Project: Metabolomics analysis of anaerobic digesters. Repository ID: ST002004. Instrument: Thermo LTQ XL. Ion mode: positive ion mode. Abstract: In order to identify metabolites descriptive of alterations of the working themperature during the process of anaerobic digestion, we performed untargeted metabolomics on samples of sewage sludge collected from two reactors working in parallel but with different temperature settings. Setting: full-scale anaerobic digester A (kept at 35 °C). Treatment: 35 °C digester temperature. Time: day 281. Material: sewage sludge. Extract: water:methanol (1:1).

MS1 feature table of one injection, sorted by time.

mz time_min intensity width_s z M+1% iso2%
546.399 15.34 2.2e4 35 - - -
104.107 15.34 1.7e4 6 - - -
200.945 15.34 1.0e4 10 - - -
83.060 15.34 9.1e3 11 - - -
146.095 15.36 2.0e4 5 - - -
355.945 15.36 1.4e4 19 - - -
256.939 15.36 1.1e4 19 - - -
200.028 15.37 3.8e4 6 - - -
90.526 15.37 2.4e4 12 - - -
200.042 15.37 2.4e4 16 - - -
166.114 15.37 1.5e4 20 - - -
364.091 15.37 1.3e4 11 - - -
256.956 15.37 9.4e3 13 - - -
356.940 15.37 9.4e3 4 - - -
168.123 15.37 9.2e3 11 - - -
77.071 15.39 2.6e4 25 - - -
197.955 15.39 1.8e4 27 - - -
139.992 15.39 1.1e4 11 - - -
98.966 15.39 7.6e3 9 - - -
158.012 15.40 3.4e5 4 - - -
200.019 15.40 3.8e4 18 - - -
164.140 15.40 1.2e4 11 - - -
436.944 15.40 1.2e4 40 - - -
199.001 15.40 1.1e4 10 - - -
435.250 15.42 2.4e4 17 - - -
223.010 15.42 1.4e4 21 - - -
162.989 15.43 1.1e4 11 - - -
147.112 15.43 1.1e4 9 - - -
193.143 15.43 1.0e4 15 - - -
222.026 15.43 9.1e3 15 - - -
114.893 15.43 7.5e3 11 - - -
164.106 15.44 4.4e4 7 - - -
158.000 15.44 1.1e4 19 - - -
163.968 15.44 1.0e4 24 - - -
330.337 15.46 8.5e3 5 - - -
98.965 15.46 7.8e3 19 - - -
151.096 15.47 1.5e4 44 - - -
60.057 15.47 1.4e4 18 - - -
66.149 15.47 1.2e4 192 - - -
219.012 15.47 9.7e3 10 - - -
98.975 15.50 3.5e4 13 - - -
164.116 15.50 3.0e4 12 - - -
118.086 15.50 3.0e4 15 - - -
524.305 15.50 1.2e4 25 - - -
164.120 15.50 1.1e4 13 - - -
200.008 15.50 9.9e3 6 - - -
268.103 15.50 8.5e3 12 - - -
231.945 15.50 7.9e3 5 - - -
165.109 15.52 2.4e5 18 1 5 4
307.488 15.52 2.1e4 27 - - -
241.528 15.52 1.6e4 34 - - -
200.033 15.52 1.5e4 20 - - -
158.012 15.55 3.3e5 13 - - -
117.113 15.55 2.5e4 22 - - -
159.999 15.55 1.5e4 12 - - -
208.557 15.55 1.0e4 8 - - -
200.019 15.56 4.8e4 5 - - -
178.125 15.56 2.9e4 40 - - -
326.067 15.56 1.3e4 45 - - -
143.994 15.56 1.3e4 18 - - -
279.039 15.56 1.3e4 6 - - -
185.021 15.56 1.1e4 5 - - -
274.274 15.56 1.1e4 17 - - -
164.095 15.58 8.1e3 12 - - -
256.952 15.59 1.5e4 15 - - -
114.091 15.59 1.5e4 24 - - -
164.119 15.59 1.3e4 18 - - -
150.094 15.59 1.2e4 26 - - -
107.031 15.59 7.4e3 7 - - -
77.071 15.61 2.3e4 8 - - -
98.975 15.62 2.8e4 8 - - -
146.093 15.62 1.7e4 11 - - -
480.280 15.64 1.5e4 25 - - -
139.991 15.64 1.1e4 10 - - -
172.908 15.64 1.1e4 13 - - -
159.015 15.64 1.1e4 9 - - -
158.001 15.64 1.1e4 5 - - -
88.075 15.65 9.2e4 111 - - -
158.987 15.65 1.6e4 11 - - -
288.117 15.65 1.0e4 18 - - -
256.939 15.67 9.3e3 6 - - -
391.284 15.68 1.3e4 31 - - -
391.224 15.68 1.3e4 24 - - -
167.110 15.68 1.2e4 7 - - -
98.000 15.68 1.1e4 24 - - -
163.133 15.68 1.1e4 25 - - -
262.981 15.68 1.1e4 45 - - -
611.355 15.70 2.1e4 54 - - -
356.472 15.70 1.7e4 8 - - -
98.975 15.71 4.5e4 6 - - -
177.007 15.71 9.1e3 27 - - -
61.047 15.73 1.7e4 12 - - -
104.992 15.73 1.5e4 10 - - -
114.091 15.74 1.5e4 11 - - -
655.381 15.74 1.1e4 9 - - -
268.097 15.76 2.1e4 6 - - -
201.020 15.76 9.1e3 7 - - -
164.106 15.77 5.1e4 5 - - -
200.042 15.77 1.9e4 15 - - -
98.975 15.78 4.0e4 4 - - -
200.031 15.78 1.6e4 28 - - -
60.057 15.78 1.2e4 10 - - -
112.896 15.78 1.2e4 8 - - -
200.945 15.78 1.1e4 18 - - -
202.056 15.78 8.9e3 11 - - -
105.042 15.80 2.3e4 29 - - -
139.991 15.80 1.1e4 7 - - -
163.132 15.80 1.1e4 15 - - -
158.012 15.81 3.0e5 5 - - -
118.086 15.81 3.2e4 20 - - -
222.026 15.81 1.1e4 8 - - -
358.368 15.81 1.0e4 8 - - -
273.947 15.81 8.4e3 5 - - -
138.938 15.83 2.9e4 13 - - -
90.526 15.83 1.8e4 20 - - -
572.943 15.83 1.3e4 22 - - -
568.332 15.83 1.3e4 52 - - -
59.073 15.83 7.9e3 68 - - -
325.073 15.84 1.7e4 23 - - -
114.893 15.84 7.4e3 13 - - -
355.945 15.86 1.0e4 12 - - -
165.965 15.86 8.1e3 14 - - -
117.113 15.87 1.9e4 29 - - -
124.086 15.87 8.9e3 21 - - -
172.907 15.87 8.0e3 11 - - -
77.071 15.89 2.7e4 10 - - -
158.986 15.89 1.9e4 19 - - -
155.154 15.89 1.1e4 12 - - -
237.969 15.89 8.1e3 6 - - -
158.012 15.90 2.6e5 36 - - -
114.091 15.90 1.3e4 7 - - -
277.105 15.90 1.3e4 15 - - -
96.921 15.90 1.0e4 37 - - -
200.042 15.92 1.4e4 22 - - -
164.140 15.92 1.4e4 26 - - -
259.060 15.92 1.1e4 14 - - -
199.982 15.92 9.2e3 12 - - -
166.114 15.93 1.4e4 6 - - -
267.172 15.93 9.0e3 7 - - -
166.113 15.95 1.3e4 10 - - -
223.010 15.95 1.1e4 7 - - -
139.992 15.95 9.1e3 6 - - -
164.118 15.96 1.7e4 6 - - -
301.984 15.96 1.1e4 8 - - -
376.023 15.96 8.4e3 6 - - -
59.061 15.98 2.7e4 4 - - -
200.019 16.01 3.3e4 8 - - -
455.347 16.01 1.4e4 50 - - -
257.968 16.01 1.1e4 17 - - -
217.104 16.01 8.7e3 31 - - -
233.078 16.01 7.9e3 7 - - -
81.988 16.02 5.7e4 76 - - -
294.929 16.02 5.0e4 168 - - -
523.302 16.02 3.7e4 12 - - -
567.328 16.02 3.4e4 32 - - -
364.091 16.02 2.0e4 12 - - -
256.951 16.02 1.7e4 4 - - -
274.274 16.02 1.6e4 23 - - -
243.287 16.02 1.4e4 20 - - -
512.930 16.02 1.1e4 12 - - -
321.131 16.02 1.0e4 12 - - -
258.972 16.02 1.0e4 14 - - -
452.918 16.02 1.0e4 11 - - -
162.989 16.02 9.1e3 24 - - -
109.076 16.02 9.1e3 12 - - -
207.159 16.02 8.4e3 10 - - -
158.000 16.02 7.9e3 18 - - -
200.027 16.04 4.3e4 28 - - -
200.018 16.04 3.4e4 30 - - -
158.984 16.04 2.0e4 41 - - -
213.934 16.04 1.8e4 19 - - -
286.120 16.04 1.2e4 10 - - -
143.994 16.04 9.6e3 11 - - -
286.108 16.05 1.0e4 5 - - -
59.066 16.05 8.1e3 14 - - -
136.940 16.07 2.4e5 100 - - -
98.975 16.07 2.3e4 6 - - -
496.957 16.07 9.7e3 7 - - -
288.117 16.07 8.8e3 6 - - -
158.996 16.08 3.7e5 5 - - -
130.159 16.08 7.6e4 304 - - -
268.097 16.08 1.5e4 11 - - -
200.009 16.08 1.1e4 5 - - -
222.026 16.08 7.6e3 5 - - -
261.047 16.10 1.3e4 6 - - -
199.941 16.10 9.2e3 16 - - -
365.158 16.11 8.2e3 8 - - -
223.010 16.13 1.2e4 4 - - -
242.284 16.14 5.9e4 386 - - -
200.015 16.14 1.6e4 32 - - -
655.382 16.14 1.1e4 4 - - -
81.520 16.14 1.0e4 12 - - -
198.950 16.16 2.0e4 50 - - -
256.939 16.16 1.1e4 16 - - -
261.130 16.16 8.6e3 4 - - -
98.975 16.17 3.5e4 7 - - -
178.125 16.17 2.4e4 26 - - -
114.091 16.17 1.7e4 16 - - -
163.133 16.17 8.5e3 11 - - -
112.895 16.19 2.5e4 45 - - -
197.955 16.19 1.9e4 22 - - -
306.264 16.19 1.1e4 34 - - -
167.964 16.19 9.4e3 8 - - -
124.086 16.19 8.7e3 17 - - -
105.042 16.20 1.8e4 8 - - -
326.067 16.20 1.6e4 28 - - -
159.999 16.20 1.5e4 19 - - -
228.494 16.20 9.8e3 14 - - -
277.105 16.20 9.3e3 14 - - -
218.975 16.20 7.8e3 9 - - -
202.019 16.21 1.3e4 58 - - -
146.094 16.21 1.2e4 24 - - -
98.000 16.21 1.0e4 12 - - -
167.110 16.21 9.1e3 7 - - -
139.993 16.21 9.0e3 16 - - -
480.280 16.23 1.1e4 18 - - -
232.929 16.23 1.1e4 30 - - -
164.114 16.24 5.3e4 7 - - -
59.061 16.24 3.5e4 4 - - -
143.994 16.24 1.7e4 11 - - -
166.113 16.24 9.8e3 12 - - -
150.094 16.24 8.2e3 12 - - -
199.001 16.26 1.0e4 8 - - -
212.086 16.27 7.6e3 13 - - -
325.073 16.30 1.6e4 13 - - -
96.921 16.30 1.1e4 12 - - -
479.276 16.32 3.3e4 189 - - -
98.975 16.32 2.5e4 11 - - -
223.010 16.32 1.1e4 10 - - -
157.998 16.32 7.4e3 6 - - -
201.026 16.33 1.3e5 67 - - -
282.013 16.33 1.3e4 18 - - -
259.060 16.33 8.9e3 5 - - -
233.078 16.33 8.2e3 10 - - -
256.948 16.35 1.8e4 12 - - -
166.113 16.35 1.3e4 10 - - -
185.021 16.35 1.0e4 10 - - -
167.964 16.35 9.1e3 5 - - -
268.103 16.35 8.8e3 11 - - -
199.180 16.35 7.9e3 9 - - -
200.031 16.36 1.2e4 9 - - -
261.131 16.36 7.7e3 12 - - -
287.117 16.38 7.5e4 37 - - -
356.472 16.38 9.9e3 11 - - -
655.381 16.38 8.0e3 7 - - -
158.987 16.39 1.9e4 5 - - -
139.999 16.39 8.4e3 22 - - -
436.254 16.39 7.4e3 8 - - -
165.109 16.41 1.6e5 20 - - -
146.099 16.41 9.1e3 12 - - -
257.968 16.41 7.9e3 12 - - -
237.979 16.42 2.8e4 28 - - -
243.287 16.42 1.7e4 15 - - -
320.978 16.42 1.1e4 39 - - -
207.159 16.42 9.6e3 5 - - -
547.403 16.42 8.1e3 12 - - -
296.928 16.44 8.4e3 8 - - -
176.139 16.45 2.8e4 82 - - -
158.985 16.45 1.7e4 10 - - -
167.110 16.45 1.0e4 12 - - -
325.069 16.45 8.6e3 12 - - -
74.096 16.47 1.2e5 142 - - -
150.094 16.47 7.5e3 9 - - -
191.022 16.48 1.2e4 36 - - -
200.027 16.50 3.8e4 5 - - -
302.305 16.50 8.8e3 25 - - -
200.018 16.51 3.0e4 18 - - -
268.097 16.51 1.8e4 28 - - -
139.990 16.51 9.3e3 8 - - -
572.942 16.51 8.4e3 12 - - -
358.368 16.51 7.7e3 20 - - -
240.015 16.53 1.2e4 15 - - -
261.047 16.53 8.8e3 6 - - -
131.117 16.53 7.8e3 6 - - -
158.996 16.54 3.6e5 14 - - -
463.306 16.54 1.3e4 10 - - -
206.992 16.54 1.2e4 30 - - -
165.116 16.54 1.1e4 24 - - -
436.945 16.54 1.1e4 8 - - -
90.526 16.54 9.8e3 5 - - -
194.644 16.54 8.5e3 57 - - -
118.086 16.56 3.6e4 95 - - -
164.101 16.56 1.1e4 17 - - -
301.984 16.56 1.0e4 13 - - -
365.157 16.56 8.8e3 21 - - -
256.952 16.57 1.2e4 21 - - -
114.893 16.57 8.2e3 6 - - -
164.114 16.59 2.3e4 5 - - -
551.354 16.60 8.3e3 5 - - -
590.425 16.62 1.7e4 44 - - -
164.095 16.62 1.0e4 7 - - -
232.929 16.62 1.0e4 18 - - -
138.938 16.63 2.2e4 29 - - -
153.090 16.63 1.5e4 37 - - -
242.087 16.63 1.2e4 68 - - -
166.113 16.63 9.3e3 28 - - -
277.105 16.65 9.7e3 15 - - -
144.982 16.66 3.8e4 124 - - -
200.027 16.66 3.2e4 31 - - -
344.167 16.66 1.5e4 47 - - -
524.305 16.66 1.3e4 87 - - -
200.027 16.67 3.3e4 16 - - -
96.921 16.67 1.1e4 28 - - -
168.123 16.67 1.1e4 10 - - -
59.067 16.67 9.8e3 25 - - -
81.520 16.67 7.7e3 4 - - -
277.478 16.69 1.5e4 16 - - -
200.019 16.70 3.2e4 22 - - -
164.140 16.70 1.2e4 20 - - -
164.080 16.70 1.0e4 33 - - -
81.988 16.72 4.5e4 15 - - -
326.067 16.72 1.3e4 33 - - -
406.202 16.72 8.7e3 7 - - -
193.143 16.72 8.5e3 22 - - -
112.895 16.73 2.4e4 17 - - -
419.276 16.73 2.1e4 50 - - -
60.057 16.73 1.3e4 17 - - -
321.131 16.73 8.8e3 14 - - -
158.986 16.75 1.3e4 16 - - -
199.001 16.75 1.1e4 9 - - -
77.071 16.76 2.6e4 37 - - -
163.968 16.76 2.5e4 132 - - -
377.007 16.76 1.6e4 30 - - -
204.141 16.76 1.2e4 36 - - -
267.172 16.76 1.1e4 36 - - -
301.984 16.76 7.9e3 11 - - -
268.103 16.76 7.9e3 9 - - -
158.996 16.78 3.2e5 29 - - -
150.094 16.78 1.2e4 9 - - -
172.908 16.78 8.9e3 13 - - -
165.109 16.79 1.6e5 15 1 7 5
251.044 16.79 9.3e3 5 - - -
302.305 16.79 8.5e3 7 - - -
436.945 16.79 8.0e3 8 - - -
87.091 16.81 5.8e4 37 - - -
117.113 16.81 2.0e4 30 - - -
325.073 16.81 1.2e4 4 - - -
356.472 16.81 1.2e4 8 - - -
200.019 16.82 2.9e4 8 - - -
139.999 16.82 1.2e4 11 - - -
240.015 16.82 1.1e4 5 - - -
167.964 16.82 1.0e4 21 - - -
164.121 16.82 9.9e3 20 - - -
109.076 16.82 9.6e3 8 - - -
286.120 16.82 9.6e3 6 - - -
207.159 16.82 8.9e3 5 - - -
124.087 16.82 8.4e3 12 - - -
65.019 16.82 7.7e3 10 - - -
218.996 16.87 2.8e4 13 - - -
105.042 16.87 1.2e4 29 - - -
288.117 16.87 1.1e4 12 - - -
200.031 16.87 9.7e3 13 - - -
81.520 16.87 9.3e3 5 - - -
286.106 16.87 8.3e3 4 - - -
185.021 16.87 7.7e3 8 - - -
112.895 16.88 2.7e4 23 - - -
325.073 16.88 1.6e4 22 - - -
191.022 16.88 1.0e4 45 - - -
256.947 16.88 9.9e3 12 - - -
164.106 16.90 4.2e4 11 - - -
274.274 16.90 1.4e4 10 - - -
458.350 16.90 1.2e4 9 - - -
546.402 16.90 1.0e4 8 - - -
204.995 16.91 2.0e4 75 - - -
256.939 16.91 1.4e4 47 - - -
143.994 16.91 9.6e3 43 - - -
232.929 16.91 9.2e3 5 - - -
164.140 16.91 9.0e3 7 - - -
330.336 16.93 1.3e4 29 - - -
307.488 16.93 1.2e4 28 - - -
261.131 16.93 7.7e3 9 - - -
165.965 16.96 1.3e4 20 - - -
480.279 16.96 1.0e4 21 - - -
83.060 16.96 1.0e4 39 - - -
268.103 16.96 9.4e3 29 - - -
165.109 16.99 1.6e5 16 - - -
98.975 16.99 2.1e4 12 - - -
105.042 16.99 1.6e4 21 - - -
96.921 16.99 1.4e4 30 - - -
104.992 16.99 1.3e4 33 - - -
256.952 16.99 1.1e4 19 - - -
223.009 16.99 7.8e3 12 - - -
257.976 17.00 1.1e4 6 - - -
158.012 17.02 1.6e5 45 - - -
200.019 17.02 1.9e4 8 - - -
104.107 17.02 1.5e4 22 - - -
241.529 17.02 1.2e4 15 - - -
146.093 17.03 1.9e4 35 - - -
164.117 17.03 1.7e4 17 - - -
114.091 17.03 1.7e4 30 - - -
330.897 17.03 7.8e3 18 - - -
287.116 17.05 7.1e4 8 - - -
302.305 17.09 8.3e3 6 - - -
81.988 17.11 4.6e4 37 - - -
268.097 17.11 2.5e4 8 - - -
391.284 17.11 1.2e4 21 - - -
200.030 17.11 1.0e4 18 - - -
98.975 17.12 2.5e4 5 - - -
414.954 17.12 2.3e4 25 - - -
479.278 17.12 1.8e4 4 - - -
